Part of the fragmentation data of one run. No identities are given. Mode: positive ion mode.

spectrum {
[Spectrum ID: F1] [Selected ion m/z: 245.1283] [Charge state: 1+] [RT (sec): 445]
70.0653 <5>
120.0808 <73>
131.0493 <4>
200.1071 <5>
217.1333 <100>
228.1019 <2>
}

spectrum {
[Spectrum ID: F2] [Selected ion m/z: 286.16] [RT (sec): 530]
124.9999 <17>
130.0652 <8>
160.9765 <17>
186.9920 <26>
222.9685 <100>
223.9720 <4>
224.9657 <18>
226.0861 <6>
254.0810 <18>
258.1122 <61>
}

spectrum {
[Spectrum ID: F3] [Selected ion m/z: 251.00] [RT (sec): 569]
93.8801 <2>
98.9843 <74>
104.9372 <2>
107.0574 <2>
114.9699 <2>
138.9583 <2>
174.9921 <100>
185.0691 <2>
199.1902 <2>
247.8509 <2>
}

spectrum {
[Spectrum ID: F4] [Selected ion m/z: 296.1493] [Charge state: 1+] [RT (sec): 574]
148.1122 <8>
176.1072 <5>
194.1176 <49>
204.1020 <8>
206.1178 <2>
212.0917 <4>
222.1125 <13>
268.1542 <63>
273.8183 <6>
278.1385 <100>
}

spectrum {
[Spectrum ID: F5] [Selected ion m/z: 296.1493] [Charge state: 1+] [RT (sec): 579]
148.1121 <9>
176.1069 <6>
194.1175 <53>
204.1018 <9>
206.1174 <2>
212.0917 <4>
222.1124 <11>
268.1540 <60>
273.8185 <3>
278.1382 <100>
}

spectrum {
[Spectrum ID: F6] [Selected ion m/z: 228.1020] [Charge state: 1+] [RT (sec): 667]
182.0965 <100>
182.1540 <13>
183.0997 <11>
199.1438 <2>
199.1805 <7>
209.1536 <2>
}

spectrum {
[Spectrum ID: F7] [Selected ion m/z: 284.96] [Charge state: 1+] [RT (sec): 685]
124.9999 <13>
131.0703 <31>
160.9765 <14>
186.9921 <26>
193.0858 <17>
222.9685 <100>
267.1223 <43>
267.1701 <4>
268.1259 <3>
273.8179 <4>
}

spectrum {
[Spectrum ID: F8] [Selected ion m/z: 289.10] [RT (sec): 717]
125.0000 <21>
160.9765 <8>
162.9736 <14>
186.9919 <13>
188.9892 <25>
223.9720 <6>
224.9658 <100>
225.9692 <14>
226.9629 <52>
273.8185 <17>
}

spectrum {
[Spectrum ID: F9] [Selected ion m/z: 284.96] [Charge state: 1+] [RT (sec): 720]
98.9844 <2>
125.0001 <14>
131.0705 <28>
160.9768 <15>
186.9924 <25>
222.9689 <100>
248.9848 <3>
267.1227 <53>
268.1263 <3>
273.8189 <4>
}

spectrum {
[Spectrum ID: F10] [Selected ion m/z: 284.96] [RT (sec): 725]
124.9999 <14>
131.0703 <27>
160.9765 <14>
183.1127 <5>
186.9921 <27>
193.0859 <15>
222.9686 <100>
248.9842 <2>
267.1223 <36>
273.8183 <4>
}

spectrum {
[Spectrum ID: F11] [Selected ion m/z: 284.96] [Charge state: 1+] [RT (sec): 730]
125.0000 <12>
131.0703 <31>
160.9765 <13>
183.1128 <4>
186.9921 <25>
222.9686 <100>
248.9844 <2>
266.1004 <4>
267.1223 <44>
273.8181 <4>
}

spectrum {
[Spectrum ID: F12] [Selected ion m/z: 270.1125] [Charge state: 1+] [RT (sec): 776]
210.0912 <10>
238.0860 <28>
242.1172 <100>
}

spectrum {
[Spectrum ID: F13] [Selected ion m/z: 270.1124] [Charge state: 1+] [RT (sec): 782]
210.0912 <12>
238.0860 <29>
242.1171 <100>
}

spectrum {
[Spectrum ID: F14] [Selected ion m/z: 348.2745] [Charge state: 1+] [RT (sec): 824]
109.1007 <4>
149.1318 <6>
155.1059 <29>
159.1160 <4>
173.1163 <34>
177.1264 <6>
213.1473 <100>
277.2146 <13>
295.2249 <57>
313.2355 <12>
}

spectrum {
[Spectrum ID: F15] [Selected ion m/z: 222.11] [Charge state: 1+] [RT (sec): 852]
138.0550 <3>
148.1121 <22>
176.1069 <17>
194.1174 <100>
204.1017 <62>
}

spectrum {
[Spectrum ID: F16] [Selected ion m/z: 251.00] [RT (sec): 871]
98.9842 <71>
102.9121 <3>
119.1499 <3>
168.1022 <3>
174.9920 <100>
199.1786 <3>
204.1957 <5>
226.0503 <3>
240.1374 <3>
242.0701 <3>
}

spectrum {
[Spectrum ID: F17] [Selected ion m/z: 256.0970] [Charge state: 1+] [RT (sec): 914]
204.1883 <2>
210.0910 <13>
228.1015 <100>
237.1485 <2>
237.2212 <3>
}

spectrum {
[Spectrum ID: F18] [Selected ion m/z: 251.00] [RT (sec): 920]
68.9405 <3>
93.0609 <3>
97.0126 <3>
98.9844 <84>
124.8621 <3>
136.8928 <3>
163.0713 <3>
174.9923 <100>
199.1802 <3>
204.1918 <4>
}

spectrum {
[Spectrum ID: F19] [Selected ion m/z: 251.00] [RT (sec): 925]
79.9123 <3>
98.9843 <81>
107.9355 <3>
108.8701 <3>
115.9698 <3>
174.9921 <100>
193.0020 <4>
199.7910 <3>
220.0756 <3>
222.1457 <3>
}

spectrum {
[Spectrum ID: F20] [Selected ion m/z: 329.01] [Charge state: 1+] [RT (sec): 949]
98.9843 <13>
174.9922 <30>
176.9892 <15>
204.1859 <2>
251.0002 <50>
252.0034 <6>
252.9971 <100>
273.8185 <13>
293.2102 <3>
311.2218 <4>
}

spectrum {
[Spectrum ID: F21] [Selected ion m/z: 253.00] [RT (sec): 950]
93.0301 <6>
98.9843 <100>
167.1792 <4>
174.9922 <59>
176.9892 <58>
199.1842 <5>
204.1875 <6>
220.1606 <5>
237.9908 <6>
250.1228 <5>
}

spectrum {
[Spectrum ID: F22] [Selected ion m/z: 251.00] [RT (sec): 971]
64.0783 <3>
98.9843 <72>
174.9921 <100>
186.9622 <2>
199.1834 <5>
201.8130 <3>
204.1876 <4>
217.7972 <3>
225.8150 <3>
}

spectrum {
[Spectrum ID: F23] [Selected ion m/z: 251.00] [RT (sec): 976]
57.9474 <3>
74.8845 <3>
87.0708 <3>
98.9842 <79>
140.0110 <3>
168.1192 <3>
174.9920 <100>
175.0747 <3>
204.1929 <5>
248.1662 <3>
}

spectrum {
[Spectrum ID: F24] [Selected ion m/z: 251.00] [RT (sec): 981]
75.9907 <3>
79.9780 <3>
98.9843 <77>
125.1440 <3>
174.9922 <100>
180.0633 <3>
189.9903 <3>
199.1668 <5>
204.1949 <5>
220.9676 <3>
}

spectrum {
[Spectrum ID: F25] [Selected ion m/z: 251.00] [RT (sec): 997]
55.9053 <2>
84.0594 <3>
98.9841 <77>
104.9817 <2>
146.9075 <3>
174.9919 <100>
178.9053 <3>
199.1546 <4>
204.1921 <4>
233.1912 <3>
}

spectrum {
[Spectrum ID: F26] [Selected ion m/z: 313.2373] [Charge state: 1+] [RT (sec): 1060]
173.1325 <3>
191.1428 <2>
207.1743 <3>
209.1535 <10>
227.1642 <5>
237.1849 <2>
241.1950 <5>
259.2055 <11>
277.2159 <89>
295.2264 <100>
}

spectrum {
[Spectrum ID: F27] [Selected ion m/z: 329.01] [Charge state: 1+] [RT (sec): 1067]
98.9843 <17>
174.9922 <38>
176.9892 <18>
251.0003 <56>
252.0036 <8>
252.9970 <100>
}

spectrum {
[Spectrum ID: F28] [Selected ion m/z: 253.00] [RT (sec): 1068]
98.9842 <100>
140.0109 <2>
174.9920 <67>
175.9954 <5>
176.9890 <70>
}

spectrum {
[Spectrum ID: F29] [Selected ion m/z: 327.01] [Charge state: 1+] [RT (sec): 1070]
98.9844 <10>
174.9921 <34>
251.0001 <100>
}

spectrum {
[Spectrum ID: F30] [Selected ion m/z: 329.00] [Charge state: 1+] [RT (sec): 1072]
98.9842 <17>
174.9920 <36>
176.9890 <17>
251.0000 <56>
252.0033 <7>
252.9967 <100>
273.8179 <2>
}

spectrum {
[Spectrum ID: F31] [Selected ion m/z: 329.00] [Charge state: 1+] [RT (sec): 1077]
98.9843 <14>
174.9921 <34>
176.9891 <17>
251.0001 <54>
252.0034 <8>
252.9969 <100>
273.8181 <4>
}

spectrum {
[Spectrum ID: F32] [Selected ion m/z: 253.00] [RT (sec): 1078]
98.9844 <100>
116.9949 <2>
174.9923 <68>
175.9959 <4>
176.9893 <64>
204.1929 <2>
}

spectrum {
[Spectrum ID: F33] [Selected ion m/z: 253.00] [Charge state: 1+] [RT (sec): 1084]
58.0721 <6>
74.9735 <6>
97.9919 <6>
98.9843 <100>
110.0143 <8>
174.9922 <74>
176.9891 <62>
204.1940 <9>
222.9414 <7>
226.9005 <6>
}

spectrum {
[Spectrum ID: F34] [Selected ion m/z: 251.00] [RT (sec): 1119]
98.9843 <74>
117.9942 <3>
126.0668 <3>
139.9270 <3>
174.9922 <100>
199.1650 <3>
200.2582 <3>
204.1899 <5>
205.7850 <3>
222.0906 <3>
}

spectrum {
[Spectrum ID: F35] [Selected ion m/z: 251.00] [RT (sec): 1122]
66.0570 <3>
97.9679 <3>
98.9843 <77>
101.9175 <3>
149.0805 <3>
163.9486 <3>
174.9923 <100>
193.0032 <3>
204.1927 <7>
246.1901 <3>
}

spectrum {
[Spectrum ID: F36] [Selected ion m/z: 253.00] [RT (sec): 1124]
64.9413 <6>
67.0053 <6>
98.9842 <100>
101.8579 <6>
174.9920 <75>
176.9891 <63>
199.1544 <9>
219.2782 <5>
248.1242 <6>
248.7221 <5>
}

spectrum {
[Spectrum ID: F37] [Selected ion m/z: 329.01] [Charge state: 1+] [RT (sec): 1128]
98.9844 <14>
174.9923 <31>
176.9893 <15>
199.1560 <2>
251.0002 <51>
252.0035 <7>
252.9972 <100>
273.8183 <13>
284.0788 <3>
311.2208 <3>
}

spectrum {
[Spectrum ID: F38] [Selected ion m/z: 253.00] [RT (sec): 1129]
59.0497 <5>
93.9869 <5>
98.9844 <100>
103.9293 <5>
170.9652 <5>
174.9923 <64>
176.9893 <72>
199.1548 <6>
204.1907 <8>
223.9307 <4>
}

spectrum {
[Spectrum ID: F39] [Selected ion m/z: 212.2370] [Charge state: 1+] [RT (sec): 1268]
54.0030 <6>
59.9943 <6>
62.9920 <9>
87.9809 <7>
98.8692 <7>
186.0258 <7>
199.1600 <11>
204.1897 <12>
207.0326 <7>
212.2369 <100>
}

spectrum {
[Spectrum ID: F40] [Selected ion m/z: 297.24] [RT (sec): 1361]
164.9310 <2>
199.1669 <3>
251.2369 <6>
252.0706 <3>
261.2216 <4>
264.1035 <3>
273.8180 <19>
274.7023 <2>
279.2314 <100>
284.0780 <5>
}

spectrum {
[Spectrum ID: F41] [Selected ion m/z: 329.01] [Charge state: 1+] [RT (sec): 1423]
98.9844 <13>
174.9922 <30>
176.9893 <15>
251.0003 <51>
252.0033 <6>
252.0531 <3>
252.9973 <100>
264.1050 <3>
273.8183 <16>
311.2575 <5>
}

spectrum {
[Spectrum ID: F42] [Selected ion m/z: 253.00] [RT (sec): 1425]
68.0353 <8>
70.9690 <8>
75.9313 <7>
98.9843 <100>
174.9923 <67>
176.9892 <61>
199.1670 <8>
204.1936 <12>
235.9082 <8>
238.0991 <7>
}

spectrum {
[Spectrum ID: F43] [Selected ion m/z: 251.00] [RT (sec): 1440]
98.9844 <77>
105.8495 <5>
114.1067 <4>
162.9947 <5>
174.9922 <100>
191.0778 <4>
199.1648 <5>
203.1076 <4>
204.1909 <6>
223.7523 <5>
}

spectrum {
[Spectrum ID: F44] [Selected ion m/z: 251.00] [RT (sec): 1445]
98.9843 <71>
102.0059 <4>
111.9517 <4>
116.9945 <5>
141.1315 <4>
160.8810 <4>
174.9921 <100>
199.1672 <5>
199.1744 <6>
204.1878 <6>
}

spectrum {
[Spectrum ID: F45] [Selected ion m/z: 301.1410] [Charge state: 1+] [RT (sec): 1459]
104.9266 <3>
150.8831 <3>
199.1532 <4>
204.1886 <4>
245.0779 <100>
246.0813 <4>
264.1024 <4>
273.8178 <31>
283.2256 <3>
284.0787 <5>
}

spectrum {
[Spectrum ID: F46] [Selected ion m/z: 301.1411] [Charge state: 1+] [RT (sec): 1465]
73.0282 <7>
98.9858 <6>
199.1496 <9>
204.1874 <8>
245.0781 <100>
264.1052 <9>
265.1180 <6>
265.7014 <6>
273.8179 <58>
284.0787 <13>
}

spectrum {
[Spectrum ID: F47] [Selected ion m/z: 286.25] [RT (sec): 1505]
124.9998 <17>
160.9763 <18>
186.9918 <30>
188.9888 <4>
222.9683 <100>
224.9655 <29>
231.2104 <8>
249.2207 <21>
267.2310 <8>
273.8177 <6>
}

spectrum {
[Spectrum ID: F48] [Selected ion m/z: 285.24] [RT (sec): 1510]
98.9843 <2>
124.9999 <13>
160.9764 <15>
186.9920 <25>
222.9685 <100>
223.9718 <3>
248.9846 <2>
249.2211 <8>
267.2319 <3>
285.2420 <42>
}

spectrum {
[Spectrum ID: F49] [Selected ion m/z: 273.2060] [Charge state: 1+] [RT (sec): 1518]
121.1011 <2>
139.1117 <4>
149.0960 <3>
185.1171 <8>
203.1275 <30>
217.1432 <52>
244.2635 <2>
259.1900 <100>
}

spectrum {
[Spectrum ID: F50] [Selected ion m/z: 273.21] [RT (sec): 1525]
139.1118 <3>
149.0959 <3>
185.1172 <8>
203.1275 <29>
215.0461 <3>
217.1432 <51>
244.2630 <6>
259.1900 <100>
}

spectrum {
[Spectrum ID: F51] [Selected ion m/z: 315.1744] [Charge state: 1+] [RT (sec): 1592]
117.0703 <100>
118.0737 <4>
193.1016 <31>
203.1282 <5>
204.1931 <5>
259.1905 <19>
264.1055 <4>
273.8186 <32>
284.0789 <5>
297.1644 <8>
}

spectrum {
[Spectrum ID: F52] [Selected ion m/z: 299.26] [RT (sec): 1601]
197.1538 <2>
207.1721 <2>
245.2260 <9>
252.0766 <3>
263.2365 <27>
273.0510 <3>
273.8172 <5>
281.2471 <12>
284.0782 <3>
299.2575 <100>
}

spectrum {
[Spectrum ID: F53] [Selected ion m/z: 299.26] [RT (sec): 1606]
199.1615 <3>
245.2270 <5>
252.0590 <3>
263.2363 <26>
264.1049 <4>
265.8961 <3>
273.8180 <32>
281.2477 <12>
284.0779 <4>
299.2576 <100>
}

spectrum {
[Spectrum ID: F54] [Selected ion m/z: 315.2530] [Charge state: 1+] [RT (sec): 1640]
139.1115 <2>
141.1273 <2>
185.1170 <16>
203.1274 <61>
259.1903 <5>
264.1054 <2>
273.8180 <9>
297.2426 <3>
315.2524 <100>
}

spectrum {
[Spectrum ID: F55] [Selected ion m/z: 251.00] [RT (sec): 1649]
57.9160 <5>
74.9997 <5>
85.0992 <4>
98.9842 <66>
105.8883 <4>
174.9920 <100>
188.0393 <4>
199.1674 <7>
204.1891 <8>
240.2577 <5>
}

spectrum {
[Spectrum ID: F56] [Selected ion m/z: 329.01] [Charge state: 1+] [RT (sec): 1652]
98.9841 <13>
174.9920 <30>
176.9890 <15>
250.9998 <45>
252.0037 <6>
252.0614 <3>
252.9968 <100>
265.7636 <3>
273.8178 <24>
284.0791 <4>
}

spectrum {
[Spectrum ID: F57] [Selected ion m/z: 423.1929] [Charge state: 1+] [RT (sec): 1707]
133.0650 <24>
239.1493 <5>
240.1522 <4>
273.8188 <20>
279.1744 <100>
280.1776 <18>
284.0783 <3>
301.1565 <42>
302.1602 <5>
319.1674 <7>
}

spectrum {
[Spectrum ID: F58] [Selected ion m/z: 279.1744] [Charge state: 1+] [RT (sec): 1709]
88.0567 <6>
108.9776 <6>
131.8773 <5>
133.0650 <100>
134.0674 <6>
173.0965 <8>
182.8974 <5>
260.7792 <6>
264.1058 <8>
273.8186 <51>
}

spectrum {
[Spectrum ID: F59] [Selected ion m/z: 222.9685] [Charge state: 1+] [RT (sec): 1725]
91.9710 <2>
98.9842 <12>
99.0857 <2>
103.9442 <3>
116.1290 <3>
124.9998 <12>
160.9764 <100>
199.1444 <3>
203.8700 <2>
204.1961 <4>
}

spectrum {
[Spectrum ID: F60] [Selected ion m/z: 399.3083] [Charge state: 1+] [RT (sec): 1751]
149.0238 <4>
199.1635 <4>
204.1936 <4>
252.0643 <5>
264.1050 <4>
273.8187 <25>
284.0789 <5>
362.3501 <12>
380.3607 <100>
381.3636 <15>
}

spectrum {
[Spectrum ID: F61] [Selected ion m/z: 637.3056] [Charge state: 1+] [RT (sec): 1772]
199.1671 <4>
252.0727 <5>
264.1039 <5>
273.8184 <23>
284.0774 <4>
329.2375 <4>
448.1275 <4>
525.1789 <10>
581.2424 <100>
582.2459 <24>
}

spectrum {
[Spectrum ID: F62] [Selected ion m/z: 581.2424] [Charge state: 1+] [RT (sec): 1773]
199.1705 <6>
252.0741 <7>
264.1027 <6>
273.8182 <44>
284.0786 <7>
329.2409 <7>
338.9148 <5>
448.1336 <6>
525.1798 <100>
526.1842 <15>
}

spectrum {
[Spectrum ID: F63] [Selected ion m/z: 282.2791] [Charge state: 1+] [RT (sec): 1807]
149.1322 <6>
163.1476 <4>
177.1633 <5>
184.1691 <4>
247.2414 <80>
248.2451 <6>
263.2726 <6>
265.2519 <100>
266.2552 <8>
273.8180 <19>
}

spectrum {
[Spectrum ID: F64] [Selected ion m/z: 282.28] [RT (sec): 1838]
134.0963 <39>
135.0992 <8>
177.1631 <9>
210.1272 <12>
211.1354 <28>
247.2415 <77>
248.2445 <9>
265.2520 <100>
266.2552 <11>
273.8178 <41>
}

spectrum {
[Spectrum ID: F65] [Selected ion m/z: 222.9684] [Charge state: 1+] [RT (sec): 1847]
98.9844 <11>
124.9998 <10>
131.9321 <5>
146.1241 <5>
160.9763 <100>
161.0079 <4>
193.0932 <5>
199.1609 <6>
204.1938 <8>
209.8991 <5>
}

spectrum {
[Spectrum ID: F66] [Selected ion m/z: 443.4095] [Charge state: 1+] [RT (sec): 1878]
199.1631 <4>
204.1922 <4>
264.1047 <5>
273.8177 <31>
284.0768 <5>
329.2289 <7>
373.1370 <4>
389.3768 <7>
407.3871 <85>
425.3978 <100>
}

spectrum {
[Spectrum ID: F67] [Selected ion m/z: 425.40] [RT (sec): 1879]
204.1899 <9>
265.9062 <7>
271.7302 <9>
272.3093 <9>
272.7701 <6>
273.8174 <11>
319.7776 <6>
329.2307 <9>
389.3771 <20>
407.3873 <100>
}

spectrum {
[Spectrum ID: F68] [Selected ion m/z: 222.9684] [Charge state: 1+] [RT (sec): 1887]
81.0266 <6>
86.1102 <6>
104.0671 <6>
124.9996 <14>
153.1733 <6>
160.9763 <100>
164.9058 <7>
176.1879 <7>
184.1956 <8>
204.1917 <9>
}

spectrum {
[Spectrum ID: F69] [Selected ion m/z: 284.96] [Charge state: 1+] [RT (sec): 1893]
124.9998 <15>
160.9764 <15>
186.9921 <26>
204.1891 <5>
222.9684 <100>
223.9722 <5>
248.9851 <5>
264.1026 <4>
265.8754 <5>
273.8177 <31>
}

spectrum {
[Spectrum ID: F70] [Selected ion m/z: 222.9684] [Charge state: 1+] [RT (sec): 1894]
67.9030 <7>
67.9835 <6>
73.9329 <6>
98.9840 <13>
107.0322 <6>
113.9685 <7>
124.9994 <10>
158.8455 <6>
160.9764 <100>
199.1700 <11>
}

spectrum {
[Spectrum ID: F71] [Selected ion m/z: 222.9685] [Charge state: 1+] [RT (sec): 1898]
90.0558 <7>
94.1046 <8>
98.9842 <8>
124.9997 <14>
129.1584 <7>
159.0095 <7>
160.9764 <100>
185.1128 <7>
199.1622 <8>
204.1895 <10>
}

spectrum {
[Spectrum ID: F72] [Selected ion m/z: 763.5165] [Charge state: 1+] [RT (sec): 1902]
252.0629 <6>
264.1039 <8>
273.8177 <56>
284.0784 <12>
448.1119 <7>
463.2493 <8>
507.2761 <100>
508.2787 <23>
645.2866 <12>
763.5137 <51>
}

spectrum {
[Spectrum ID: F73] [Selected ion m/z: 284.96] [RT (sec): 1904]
124.9998 <13>
143.0065 <3>
160.9762 <15>
186.9917 <25>
199.1602 <4>
204.1908 <6>
222.9684 <100>
252.0660 <5>
264.1036 <4>
273.8181 <33>
}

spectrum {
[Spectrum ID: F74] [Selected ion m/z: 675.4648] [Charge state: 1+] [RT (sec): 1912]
264.1047 <5>
273.8180 <33>
284.0789 <5>
329.2546 <5>
375.1963 <5>
419.2238 <100>
420.2275 <19>
587.4115 <8>
645.3372 <8>
675.4631 <31>
}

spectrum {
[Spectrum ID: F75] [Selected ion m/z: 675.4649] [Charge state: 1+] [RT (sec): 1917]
204.1936 <6>
264.1021 <7>
273.8181 <40>
284.0785 <7>
375.1981 <7>
419.2240 <100>
420.2277 <15>
448.1374 <8>
645.3193 <8>
675.4634 <39>
}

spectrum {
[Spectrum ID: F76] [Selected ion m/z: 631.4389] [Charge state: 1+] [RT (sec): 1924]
199.1768 <5>
272.3248 <5>
273.8181 <7>
284.0784 <4>
329.2500 <5>
375.1980 <62>
376.2013 <9>
448.1454 <4>
543.3854 <4>
631.4371 <100>
}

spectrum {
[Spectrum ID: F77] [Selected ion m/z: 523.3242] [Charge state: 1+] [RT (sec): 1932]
273.8176 <6>
284.2663 <2>
365.2651 <26>
366.2685 <5>
381.2981 <2>
403.2805 <10>
404.2839 <3>
463.3015 <100>
464.3052 <24>
}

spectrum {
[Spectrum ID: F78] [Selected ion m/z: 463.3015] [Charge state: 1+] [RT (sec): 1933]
199.1789 <3>
252.0848 <2>
264.1029 <3>
273.8175 <18>
284.0784 <3>
329.2571 <4>
381.2989 <10>
403.2806 <100>
404.2840 <23>
448.1519 <2>
}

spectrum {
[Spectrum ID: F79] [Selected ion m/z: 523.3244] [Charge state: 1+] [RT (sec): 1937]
273.8175 <9>
284.0772 <2>
365.2651 <23>
366.2679 <4>
381.2984 <3>
403.2805 <8>
463.3017 <100>
464.3057 <25>
}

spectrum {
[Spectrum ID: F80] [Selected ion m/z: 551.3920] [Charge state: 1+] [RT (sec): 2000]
215.0160 <3>
273.8178 <3>
327.1406 <24>
328.1442 <3>
439.2654 <100>
440.2687 <19>
}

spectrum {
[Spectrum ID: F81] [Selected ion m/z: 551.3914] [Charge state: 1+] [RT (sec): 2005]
215.0158 <3>
327.1403 <25>
328.1438 <3>
439.2648 <100>
440.2684 <19>
}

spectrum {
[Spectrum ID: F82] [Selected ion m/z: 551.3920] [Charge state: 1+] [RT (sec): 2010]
215.0160 <3>
273.8178 <3>
327.1406 <25>
328.1444 <3>
439.2654 <100>
440.2688 <20>
}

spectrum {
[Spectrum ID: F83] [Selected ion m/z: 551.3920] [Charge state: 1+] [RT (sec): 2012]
215.0159 <3>
273.8179 <3>
327.1405 <23>
328.1439 <4>
439.2653 <100>
440.2687 <24>
441.2714 <2>
}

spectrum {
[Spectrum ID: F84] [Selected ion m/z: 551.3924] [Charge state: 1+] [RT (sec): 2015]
215.0155 <3>
273.8175 <3>
327.1401 <24>
328.1438 <4>
439.2647 <100>
440.2683 <23>
441.2715 <2>
}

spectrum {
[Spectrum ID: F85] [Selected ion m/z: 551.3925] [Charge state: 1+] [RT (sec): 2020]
215.0159 <3>
273.8176 <5>
327.1401 <24>
328.1430 <4>
439.2647 <100>
440.2682 <23>
441.2706 <3>
}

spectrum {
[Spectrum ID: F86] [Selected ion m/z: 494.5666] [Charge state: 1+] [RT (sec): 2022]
199.1743 <9>
204.1962 <9>
252.0819 <8>
270.3147 <100>
271.3185 <17>
273.8175 <63>
298.3447 <11>
329.2498 <10>
373.1557 <8>
448.1430 <8>
}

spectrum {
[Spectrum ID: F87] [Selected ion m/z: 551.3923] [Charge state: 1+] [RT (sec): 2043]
204.1988 <3>
252.0735 <3>
273.8174 <18>
284.0774 <3>
298.3454 <3>
327.1407 <19>
329.2390 <4>
439.2653 <100>
440.2685 <23>
448.1305 <3>
}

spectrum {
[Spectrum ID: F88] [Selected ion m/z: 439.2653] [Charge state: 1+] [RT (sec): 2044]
199.1670 <4>
215.0157 <25>
252.0707 <4>
264.1047 <4>
273.8178 <25>
284.0775 <6>
327.1401 <100>
328.1432 <11>
329.2369 <4>
368.1688 <4>
}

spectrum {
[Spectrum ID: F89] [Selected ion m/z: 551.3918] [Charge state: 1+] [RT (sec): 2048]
199.1705 <3>
265.9611 <3>
273.8177 <20>
284.0774 <4>
298.3476 <4>
327.1407 <23>
328.1431 <3>
439.2653 <100>
440.2686 <19>
448.1371 <3>
}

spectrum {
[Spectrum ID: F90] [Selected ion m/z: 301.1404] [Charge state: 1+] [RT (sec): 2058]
171.0053 <21>
189.0156 <100>
190.0209 <4>
199.1690 <4>
204.2029 <4>
218.8357 <3>
252.0712 <3>
259.8840 <4>
273.8181 <35>
284.0773 <8>
}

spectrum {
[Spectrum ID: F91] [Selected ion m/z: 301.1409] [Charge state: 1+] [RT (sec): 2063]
171.0054 <21>
172.9354 <5>
180.8673 <4>
189.0159 <100>
199.1790 <6>
204.1991 <7>
252.0842 <7>
264.1035 <7>
273.8185 <43>
284.0794 <7>
}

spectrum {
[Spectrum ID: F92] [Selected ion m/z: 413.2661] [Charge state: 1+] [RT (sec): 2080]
204.2023 <7>
265.8304 <8>
272.2268 <9>
272.2901 <7>
272.9510 <8>
273.0515 <8>
273.8177 <16>
284.0776 <11>
301.1401 <100>
302.1437 <15>
}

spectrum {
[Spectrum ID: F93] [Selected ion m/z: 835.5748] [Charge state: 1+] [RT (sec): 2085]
264.1031 <6>
273.8181 <48>
284.0779 <9>
507.2757 <12>
551.3027 <100>
552.3063 <23>
645.3418 <12>
651.9524 <8>
788.8618 <8>
835.5715 <81>
}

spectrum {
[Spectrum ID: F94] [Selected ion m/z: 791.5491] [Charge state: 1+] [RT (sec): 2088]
273.0529 <6>
273.8172 <8>
284.0774 <5>
448.1655 <4>
463.2495 <8>
507.2756 <100>
508.2794 <24>
645.3553 <5>
703.4947 <9>
791.5447 <51>
}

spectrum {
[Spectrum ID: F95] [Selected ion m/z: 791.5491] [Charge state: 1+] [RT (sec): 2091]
264.1038 <2>
273.8174 <12>
329.2723 <2>
463.2480 <2>
507.2756 <40>
508.2784 <11>
509.2831 <2>
645.3688 <3>
703.4983 <3>
791.5450 <100>
}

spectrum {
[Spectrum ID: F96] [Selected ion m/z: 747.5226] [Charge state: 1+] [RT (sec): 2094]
204.2044 <5>
252.0984 <5>
264.1035 <5>
273.8175 <27>
419.2231 <8>
463.2498 <100>
464.2536 <20>
645.3700 <7>
659.4691 <6>
747.5197 <38>
}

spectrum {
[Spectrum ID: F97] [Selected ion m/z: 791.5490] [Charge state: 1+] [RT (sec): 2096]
273.8176 <57>
284.0769 <8>
448.1836 <11>
463.2498 <8>
507.2753 <100>
508.2796 <14>
645.3839 <13>
645.7206 <7>
780.5895 <7>
791.5448 <54>
}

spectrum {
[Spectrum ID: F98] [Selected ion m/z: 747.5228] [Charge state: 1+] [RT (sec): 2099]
273.0517 <5>
273.8178 <9>
284.0773 <5>
419.2228 <8>
448.1859 <5>
463.2498 <100>
464.2526 <18>
645.3862 <6>
659.4672 <5>
747.5193 <48>
}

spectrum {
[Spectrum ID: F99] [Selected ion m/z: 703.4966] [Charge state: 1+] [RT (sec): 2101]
273.8175 <23>
284.0784 <4>
329.2684 <4>
375.1968 <5>
419.2236 <100>
420.2280 <15>
615.4415 <7>
616.4453 <4>
645.3665 <6>
703.4934 <38>
}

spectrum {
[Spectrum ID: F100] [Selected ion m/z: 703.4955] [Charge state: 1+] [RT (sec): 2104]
273.8184 <5>
284.0766 <4>
375.1974 <7>
419.2236 <100>
420.2277 <14>
448.1845 <5>
615.4400 <9>
645.3782 <5>
651.9064 <4>
703.4933 <36>
}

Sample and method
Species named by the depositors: Bacteria
Mass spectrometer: LTQ Orbitrap
Sample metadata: strain: isolate KP136; material: fermentation extract (cells and resin, ethyl acetate); medium: ISP-2 broth with sea salt; method: LTQ Orbitrap positive mode
Data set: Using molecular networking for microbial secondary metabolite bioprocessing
